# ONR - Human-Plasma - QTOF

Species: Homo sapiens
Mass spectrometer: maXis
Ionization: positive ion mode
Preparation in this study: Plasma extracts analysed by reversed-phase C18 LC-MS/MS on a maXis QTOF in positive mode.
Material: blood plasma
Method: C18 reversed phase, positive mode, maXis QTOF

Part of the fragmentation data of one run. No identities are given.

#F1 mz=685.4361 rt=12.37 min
<peak_list>
  <Peak mz="123.0410" intensity="21"/>
  <Peak mz="175.0318" intensity="5"/>
  <Peak mz="193.0817" intensity="7"/>
  <Peak mz="195.0993" intensity="7"/>
  <Peak mz="209.0792" intensity="8"/>
  <Peak mz="225.0725" intensity="6"/>
  <Peak mz="235.0953" intensity="5"/>
  <Peak mz="237.1109" intensity="8"/>
  <Peak mz="253.1081" intensity="10"/>
  <Peak mz="255.1216" intensity="7"/>
  <Peak mz="309.1330" intensity="8"/>
  <Peak mz="313.1575" intensity="5"/>
  <Peak mz="329.1573" intensity="6"/>
  <Peak mz="385.1882" intensity="9"/>
  <Peak mz="683.3589" intensity="6"/>
  <Peak mz="683.4389" intensity="8"/>
  <Peak mz="683.6283" intensity="7"/>
  <Peak mz="685.4389" intensity="100"/>
</peak_list>

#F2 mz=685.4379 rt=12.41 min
<peak_list>
  <Peak mz="123.0427" intensity="14"/>
  <Peak mz="181.0830" intensity="9"/>
  <Peak mz="195.0976" intensity="6"/>
  <Peak mz="197.0786" intensity="8"/>
  <Peak mz="209.0778" intensity="5"/>
  <Peak mz="223.0981" intensity="6"/>
  <Peak mz="251.1241" intensity="5"/>
  <Peak mz="267.1220" intensity="7"/>
  <Peak mz="269.1438" intensity="6"/>
  <Peak mz="293.1362" intensity="4"/>
  <Peak mz="311.1439" intensity="5"/>
  <Peak mz="329.1561" intensity="5"/>
  <Peak mz="367.1734" intensity="5"/>
  <Peak mz="369.1940" intensity="5"/>
  <Peak mz="427.2336" intensity="5"/>
  <Peak mz="463.2345" intensity="4"/>
  <Peak mz="683.4201" intensity="4"/>
  <Peak mz="685.4376" intensity="100"/>
</peak_list>

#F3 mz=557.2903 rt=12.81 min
<peak_list>
  <Peak mz="123.0415" intensity="100"/>
  <Peak mz="137.0587" intensity="34"/>
  <Peak mz="138.0628" intensity="28"/>
  <Peak mz="165.0512" intensity="34"/>
  <Peak mz="177.0867" intensity="28"/>
  <Peak mz="195.0958" intensity="45"/>
  <Peak mz="197.0802" intensity="49"/>
  <Peak mz="209.0753" intensity="21"/>
  <Peak mz="211.0945" intensity="22"/>
  <Peak mz="221.0797" intensity="23"/>
  <Peak mz="251.1279" intensity="24"/>
  <Peak mz="253.1071" intensity="33"/>
  <Peak mz="269.1349" intensity="23"/>
  <Peak mz="295.1587" intensity="23"/>
  <Peak mz="309.1309" intensity="21"/>
  <Peak mz="353.1587" intensity="27"/>
  <Peak mz="555.2781" intensity="30"/>
  <Peak mz="555.3631" intensity="20"/>
</peak_list>

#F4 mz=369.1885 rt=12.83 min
<peak_list>
  <Peak mz="123.0412" intensity="100"/>
  <Peak mz="123.0793" intensity="28"/>
  <Peak mz="179.0656" intensity="66"/>
  <Peak mz="179.1059" intensity="35"/>
  <Peak mz="181.0836" intensity="71"/>
  <Peak mz="183.0600" intensity="26"/>
  <Peak mz="184.8863" intensity="21"/>
  <Peak mz="193.0857" intensity="24"/>
  <Peak mz="209.0773" intensity="55"/>
  <Peak mz="221.1118" intensity="21"/>
  <Peak mz="223.0979" intensity="31"/>
  <Peak mz="225.0713" intensity="23"/>
  <Peak mz="237.1104" intensity="51"/>
  <Peak mz="255.1229" intensity="23"/>
  <Peak mz="293.1418" intensity="22"/>
  <Peak mz="295.1550" intensity="31"/>
  <Peak mz="367.2085" intensity="28"/>
  <Peak mz="369.1870" intensity="36"/>
</peak_list>

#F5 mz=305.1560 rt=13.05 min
<peak_list>
  <Peak mz="80.9472" intensity="29"/>
  <Peak mz="82.9453" intensity="5"/>
  <Peak mz="91.0593" intensity="5"/>
  <Peak mz="167.9952" intensity="5"/>
  <Peak mz="212.2344" intensity="7"/>
  <Peak mz="303.1414" intensity="19"/>
  <Peak mz="305.1585" intensity="100"/>
</peak_list>

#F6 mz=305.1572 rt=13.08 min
<peak_list>
  <Peak mz="80.9479" intensity="14"/>
  <Peak mz="91.0556" intensity="9"/>
  <Peak mz="167.9963" intensity="5"/>
  <Peak mz="249.1093" intensity="10"/>
  <Peak mz="303.1420" intensity="27"/>
  <Peak mz="305.1561" intensity="100"/>
</peak_list>

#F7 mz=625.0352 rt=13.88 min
<peak_list>
  <Peak mz="393.9702" intensity="2"/>
  <Peak mz="455.9876" intensity="2"/>
  <Peak mz="475.9944" intensity="2"/>
  <Peak mz="477.9894" intensity="4"/>
  <Peak mz="540.0067" intensity="11"/>
  <Peak mz="558.0170" intensity="4"/>
  <Peak mz="622.0286" intensity="100"/>
  <Peak mz="623.0314" intensity="18"/>
</peak_list>

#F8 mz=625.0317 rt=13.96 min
<peak_list>
  <Peak mz="393.9701" intensity="2"/>
  <Peak mz="475.9938" intensity="2"/>
  <Peak mz="477.9888" intensity="4"/>
  <Peak mz="540.0058" intensity="11"/>
  <Peak mz="558.0173" intensity="3"/>
  <Peak mz="622.0289" intensity="100"/>
  <Peak mz="623.0314" intensity="18"/>
</peak_list>

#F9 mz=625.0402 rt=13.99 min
<peak_list>
  <Peak mz="393.9710" intensity="2"/>
  <Peak mz="475.9935" intensity="2"/>
  <Peak mz="477.9891" intensity="4"/>
  <Peak mz="540.0060" intensity="11"/>
  <Peak mz="558.0177" intensity="3"/>
  <Peak mz="622.0288" intensity="100"/>
  <Peak mz="623.0319" intensity="18"/>
</peak_list>
